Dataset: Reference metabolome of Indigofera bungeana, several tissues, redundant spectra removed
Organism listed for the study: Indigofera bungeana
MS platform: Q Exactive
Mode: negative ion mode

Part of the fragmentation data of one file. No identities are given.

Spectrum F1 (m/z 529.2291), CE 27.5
strong (>30%): 529.229 85.028
medium (5-30%): 125.023 113.023 101.023 99.008 89.023 87.007 75.007 71.013 59.013 57.033
weak (<5%): 209.030 175.024 173.044 169.013 161.044 129.019 119.034 117.018 115.002 95.012 83.013 73.028 72.992 68.997 61.987 55.018

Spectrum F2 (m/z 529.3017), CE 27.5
strong (>30%): 293.212 152.995
medium (5-30%): 447.215 294.215 275.201 253.093 195.138 101.024 89.023 78.958 71.013 59.012
weak (<5%): 223.133 161.044 119.034 113.023

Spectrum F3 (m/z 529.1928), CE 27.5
strong (>30%): 71.013 59.013
medium (5-30%): 485.240 485.196 441.248 399.202 125.023 119.034 113.023 101.023 89.023 85.028 83.013 73.028
weak (<5%): 467.229 423.237 237.149 161.045 149.044 143.034 135.043 112.016 95.012 87.044 87.008 75.007 72.992 57.033

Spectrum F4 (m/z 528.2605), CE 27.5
strong (>30%): 150.092
medium (5-30%): 424.249 136.039 59.013
weak (<5%): 431.092 425.252 151.095

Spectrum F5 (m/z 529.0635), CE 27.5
strong (>30%): 96.959
medium (5-30%): 431.098 285.040 284.033 255.030
weak (<5%): 227.035 79.956 78.958 59.012

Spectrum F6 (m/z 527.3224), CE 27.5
strong (>30%): 59.013
weak (<5%): 277.217

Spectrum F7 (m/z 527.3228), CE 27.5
strong (>30%): 59.013
medium (5-30%): 89.023 71.013
weak (<5%): 291.197 179.055 119.034 113.023 101.023 61.987

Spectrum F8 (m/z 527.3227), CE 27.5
strong (>30%): 150.092 59.013
medium (5-30%): 430.090 424.249 89.023 71.013
weak (<5%): 358.107 315.087 192.006 179.056 136.039 125.023 119.034 113.023 101.023 85.028 61.987

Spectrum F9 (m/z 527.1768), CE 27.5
strong (>30%): 483.187 101.023 73.028 71.013 59.013
medium (5-30%): 373.151 372.143 331.139 313.128 161.045 139.076 133.065 119.034 113.023 109.028 89.023 85.028 83.013
weak (<5%): 439.198 217.123 143.034 137.060 125.023 122.036 119.049 107.049 97.028 57.033

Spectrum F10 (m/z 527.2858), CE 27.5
strong (>30%): 527.286 277.217 113.023 85.028
medium (5-30%): 278.221 267.072 249.061 175.024 103.002 99.008 95.013 89.023 87.008 75.007 72.992 71.013 59.013
weak (<5%): 509.271 467.264 223.082 205.071 129.019 117.018 115.003 73.028 68.997 57.033

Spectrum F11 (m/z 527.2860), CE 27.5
strong (>30%): 527.286 277.217 113.023
medium (5-30%): 278.221 267.072 249.061 99.008 95.013 87.008 85.028 75.007 72.992 71.013 59.013
weak (<5%): 509.276 231.051 205.072 175.024 129.018 117.018 103.002 89.023 69.033 57.033

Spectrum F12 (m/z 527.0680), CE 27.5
strong (>30%): 333.025 317.030 178.998 163.003 151.003
medium (5-30%): 315.015 289.036 287.019 271.024 243.030 209.009 197.009 193.035 193.013 181.014 169.013 166.998 153.019 139.003 137.024 125.024 123.008 113.023 111.007 109.028 107.013 95.013 71.013

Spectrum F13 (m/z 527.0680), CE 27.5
strong (>30%): 333.024 317.030 178.998 163.003 151.003 125.023 109.028
medium (5-30%): 357.046 315.015 289.035 287.019 271.025 243.029 209.008 206.993 181.013 169.013 166.998 165.019 153.018 139.003 137.023 123.008 113.023 111.008 107.013 95.013 59.012

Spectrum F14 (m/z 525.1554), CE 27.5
strong (>30%): 271.061 269.045 153.018 135.044
medium (5-30%): 525.155 272.064 270.052 241.050 227.035 225.055 201.055 199.039 180.005 149.023 148.016 135.008 134.037 133.029 91.018
weak (<5%): 255.103 213.054 197.060 183.045 169.065 161.023 136.047 121.029 108.021

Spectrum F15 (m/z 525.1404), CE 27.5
strong (>30%): 161.024 125.023
medium (5-30%): 359.113 137.023 83.013 71.013 59.013 57.033
weak (<5%): 287.055 269.046 201.055 177.054 166.026 165.019 149.024 148.016 126.027 113.023 109.028 105.034 101.023 95.049 89.023 85.028 75.008

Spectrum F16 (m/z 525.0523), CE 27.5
strong (>30%): 349.020 331.009 194.993 178.998 166.998 125.023 113.023 85.028 75.007 71.013 59.013
medium (5-30%): 313.000 287.019 222.987 193.014 169.014 163.039 154.997 153.018 151.003 139.003 137.023 135.044 123.007 119.049 111.008 99.007 95.012

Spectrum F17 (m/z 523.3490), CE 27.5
strong (>30%): 523.348 361.296 113.023 101.023 89.023 71.013 59.013
medium (5-30%): 362.299 179.055 161.045 143.034 125.023 119.034 99.008 95.012 85.028 83.013 73.028 57.033
weak (<5%): 359.280 209.081 187.133 169.013 159.029 157.122 87.008 72.992 55.018

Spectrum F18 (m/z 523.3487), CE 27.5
strong (>30%): 523.348 71.013 59.013
medium (5-30%): 361.296 161.045 119.034 113.023 101.023 89.023 85.028 73.028
weak (<5%): 362.299 359.284 187.133 179.055 159.029 149.045 143.034 125.023 111.008 99.008 95.012 87.008 83.013 72.992 58.005 57.033 55.018

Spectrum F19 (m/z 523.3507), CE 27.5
strong (>30%): 523.347 101.023 71.013 59.013
medium (5-30%): 361.296 209.081 169.013 161.044 125.023 113.023 99.008 89.023 85.028 83.013 73.028 57.033
weak (<5%): 362.298 359.280 313.056 165.091 159.029 151.003 123.008 119.034 111.008 95.013 87.008 55.018

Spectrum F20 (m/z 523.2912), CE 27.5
strong (>30%): 523.291 431.244 161.024 135.044
medium (5-30%): 449.254 432.248 287.223 179.034 137.024 134.037 133.029
weak (<5%): 450.259 178.027 162.027 139.039 136.048

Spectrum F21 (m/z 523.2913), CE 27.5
strong (>30%): 319.228
medium (5-30%): 320.233 267.029 239.034 78.958 59.012
weak (<5%): 463.257 320.361 268.034 263.005 255.101 217.001 192.840 152.995 125.023 118.964 101.024 89.023 73.028 71.012

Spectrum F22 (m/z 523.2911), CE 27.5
strong (>30%): 523.291 431.244 161.024 135.044
medium (5-30%): 449.254 432.248 287.223 179.034 137.023 134.037 133.029
weak (<5%): 450.257 162.027 139.039 136.048 59.013

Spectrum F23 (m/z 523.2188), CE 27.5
strong (>30%): 59.013
medium (5-30%): 85.028 71.013 69.945
weak (<5%): 391.271 361.096 359.150 207.029 192.005 165.019 163.039 148.015 138.031 125.023 123.008 121.029 113.023 101.023 89.023 87.007 75.007 73.028

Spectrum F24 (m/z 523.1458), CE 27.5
strong (>30%): 523.146 439.088 313.057 209.081 169.013 165.091 125.023
medium (5-30%): 361.295 271.045 211.024 210.085 151.003 125.060 123.008 113.023 107.013 101.023 89.023 85.028 83.013 81.033 71.013 59.013 57.033
weak (<5%): 440.091 168.006 119.034 73.028

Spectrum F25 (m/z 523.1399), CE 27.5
strong (>30%): 267.030 239.035
medium (5-30%): 523.139 269.046 268.037 240.040 211.040 195.045 133.029
weak (<5%): 270.047 255.103 223.040 183.045 167.049 153.018 135.007 91.018 78.958 70.000

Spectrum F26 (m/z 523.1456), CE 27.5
strong (>30%): 523.146 209.081 169.013 165.091 125.023
medium (5-30%): 313.056 233.082 211.024 81.033 59.013
weak (<5%): 271.046 210.085 191.071 170.017 168.006 166.094 151.003 149.024 141.016 125.060 123.080 123.008 107.013 101.023 99.080 83.013 71.012

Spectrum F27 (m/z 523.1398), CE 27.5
strong (>30%): 269.045 268.037 267.030 239.035
medium (5-30%): 523.140 255.102 240.041 211.039 133.029 132.021
weak (<5%): 270.049 251.034 224.048 223.040 212.046 195.044 183.045 153.018 152.995 135.008 91.018 78.958

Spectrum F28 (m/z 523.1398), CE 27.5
strong (>30%): 269.046 268.037 267.030 239.035
medium (5-30%): 270.049 240.041 153.019 135.008 133.029 91.018
weak (<5%): 217.003 211.040 167.034 132.021

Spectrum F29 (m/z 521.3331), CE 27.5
strong (>30%): 521.333 359.280 101.023 89.023 71.013 59.013
medium (5-30%): 299.092 269.046 161.045 149.045 149.008 119.034 113.023 87.008 85.028 83.013 73.028 57.033
weak (<5%): 360.283 284.068 201.149 179.056 137.096 131.034 99.008 95.013 72.992 55.018

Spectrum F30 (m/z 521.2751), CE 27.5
strong (>30%): 521.276 429.228 161.024 135.044
medium (5-30%): 447.239 293.212 285.207 179.034 152.995 137.023 134.036 133.029
weak (<5%): 448.244 430.232 178.027 162.027 145.029 139.039 113.096 78.958 59.012

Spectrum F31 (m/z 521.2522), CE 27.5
strong (>30%): 521.252 293.212 152.995 78.958
medium (5-30%): 294.215 275.202 227.032 223.134 195.139 171.006
weak (<5%): 429.207 256.132 245.043 211.133 96.969 71.013 59.013

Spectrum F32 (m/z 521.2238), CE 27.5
strong (>30%): 293.088 149.044 125.023 101.023 96.968 96.959 89.023 71.013 59.013
medium (5-30%): 473.501 450.058 317.211 233.067 232.261 224.136 191.056 167.107 131.034 113.023 99.008 85.028 83.012 78.958 73.028 72.019 69.033 63.951 61.987

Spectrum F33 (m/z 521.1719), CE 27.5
strong (>30%): 179.055 75.007
medium (5-30%): 341.107 180.066 180.033 161.044 153.018 149.044 125.023 89.023 87.007 78.985 71.012 63.961 59.012
weak (<5%): 331.065 169.013 163.039 154.907 143.034 112.143 101.023 96.968 84.116 78.989 78.958 73.029

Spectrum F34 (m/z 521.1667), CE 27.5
strong (>30%): 317.103 287.056
medium (5-30%): 359.141 318.107 302.080 271.064 165.018 151.003 149.008 139.003 137.023 123.008 113.023 101.023 85.028 83.013 71.013 59.013
weak (<5%): 358.139 357.134 319.176 259.061 169.013 164.011 161.045 125.023 95.013 89.023

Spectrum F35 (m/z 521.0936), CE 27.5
strong (>30%): 88.987 59.013
medium (5-30%): 359.142 358.139 357.136 313.056 207.066 169.013 125.024 113.023 83.013 71.013 60.992
weak (<5%): 273.076 271.045 167.034 151.003 123.045 123.007 121.028 101.023 89.023 85.028 84.950 75.007 73.028

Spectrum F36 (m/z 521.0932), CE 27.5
strong (>30%): 521.089 317.030 316.022 299.020 271.025 151.003
medium (5-30%): 287.020 272.031 270.018 259.025 255.029 243.029 231.029 227.034 178.998 164.011 153.018 152.010 139.003 137.023 125.023 121.028 109.028 108.021 107.013 85.028 71.013 59.013

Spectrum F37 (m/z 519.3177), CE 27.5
strong (>30%): 519.318 357.265 101.023 89.023 71.013 59.013
medium (5-30%): 358.268 179.055 161.045 119.034 113.023 95.013 87.007 85.028 83.013 73.028 57.033
weak (<5%): 321.243 315.124 159.029 149.045 143.107 143.034 131.034 99.007 72.992 58.005 55.018

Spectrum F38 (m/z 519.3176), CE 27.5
strong (>30%): 519.317 101.023 71.013 59.013
medium (5-30%): 391.233 390.225 389.218 357.265 343.045 315.087 227.164 161.045 119.034 113.023 99.008 95.013 93.070 89.023 87.008 85.028 83.013 73.028 57.033
weak (<5%): 223.098 193.014 159.029 125.024 55.018

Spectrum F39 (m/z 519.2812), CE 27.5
strong (>30%): 315.124 285.077 99.044 59.013 57.033
medium (5-30%): 375.239 355.119 316.127 311.129 300.100 270.053 269.082 201.055 149.024 125.023 101.023 85.028 71.013
weak (<5%): 459.168 283.134 253.050 191.019 164.047 163.039 161.045 135.044 121.029 113.023

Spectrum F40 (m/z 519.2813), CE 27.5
strong (>30%): 59.013
medium (5-30%): 101.023 71.013
weak (<5%): 477.236 417.250 399.238 297.076 161.045 113.023 89.023 85.028 73.028

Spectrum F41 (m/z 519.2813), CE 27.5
strong (>30%): 59.013
medium (5-30%): 101.023 71.013
weak (<5%): 477.236 417.250 399.238 297.076 161.045 113.023 89.023 85.028 73.028

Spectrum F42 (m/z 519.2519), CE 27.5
strong (>30%): 207.822 154.156 152.995 135.889 78.958

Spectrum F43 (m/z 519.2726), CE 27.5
strong (>30%): 333.243 152.995
medium (5-30%): 519.272 432.223 351.254 334.247 185.021 153.998 110.984 78.958
weak (<5%): 352.256 289.254 167.011 96.969

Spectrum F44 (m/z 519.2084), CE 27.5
strong (>30%): 519.208 267.072 59.013
medium (5-30%): 357.135 249.061 207.138 113.023 101.023 99.008 89.023 87.007 85.028 83.013 75.007 71.013
weak (<5%): 501.201 357.264 343.177 315.088 315.051 301.035 300.028 271.025 209.118 129.018 95.013 72.992 57.033

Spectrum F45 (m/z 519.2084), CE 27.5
strong (>30%): 519.208 267.072 59.013
medium (5-30%): 357.135 249.061 207.138 113.023 101.023 99.008 89.023 87.007 85.028 83.013 75.007 71.013
weak (<5%): 501.201 357.264 343.177 315.088 315.051 301.035 300.028 271.025 209.118 129.018 95.013 72.992 57.033

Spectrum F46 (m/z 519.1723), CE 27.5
strong (>30%): 519.168 315.087 315.051 300.027 285.041 225.076 141.018 85.028 71.013 59.013
medium (5-30%): 435.114 314.043 300.064 299.020 271.025 243.029 224.068 207.066 179.071 153.018 149.024 125.024 123.008 113.023 101.023 99.008 89.023 73.028

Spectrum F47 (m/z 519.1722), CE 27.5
strong (>30%): 315.051 314.043 300.027 299.020 271.024 243.030 225.077 224.068 141.018 99.008 59.013
medium (5-30%): 435.115 267.070 255.030 249.057 207.066 199.039 179.070 168.006 140.011 139.003 123.008 113.023 95.013 89.023 85.028 75.007 71.013

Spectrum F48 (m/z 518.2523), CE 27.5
strong (>30%): 152.995 78.958
medium (5-30%): 431.220 96.968
weak (<5%): 518.253 432.222 390.993 333.243 171.005

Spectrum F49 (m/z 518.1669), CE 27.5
strong (>30%): 518.165 357.135 278.103 264.087 193.050 192.066 177.042 151.039 149.060 134.036 115.003 114.019 71.013
medium (5-30%): 315.088 267.070 263.079 257.045 246.077 220.097 205.073 176.035 175.039 136.016 121.028 113.023 89.023 85.028 59.013

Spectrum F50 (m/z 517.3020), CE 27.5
strong (>30%): 517.302
medium (5-30%): 473.312 113.023 101.023 85.028 83.013 73.028 71.013 59.013
weak (<5%): 401.085 362.197 311.258 171.139 161.044 141.127 139.112 125.024 119.034 111.007 99.008 97.029 95.013 89.023 87.007 85.999 72.992 57.033 55.017

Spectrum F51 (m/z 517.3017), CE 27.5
strong (>30%): 517.302
medium (5-30%): 113.023 101.023 89.023 85.028 73.028 71.013 59.013
weak (<5%): 473.313 362.196 311.259 171.139 161.045 159.029 143.033 127.112 125.023 121.028 119.034 111.008 99.007 95.013 87.007 83.013 72.992 69.033 57.033 55.018
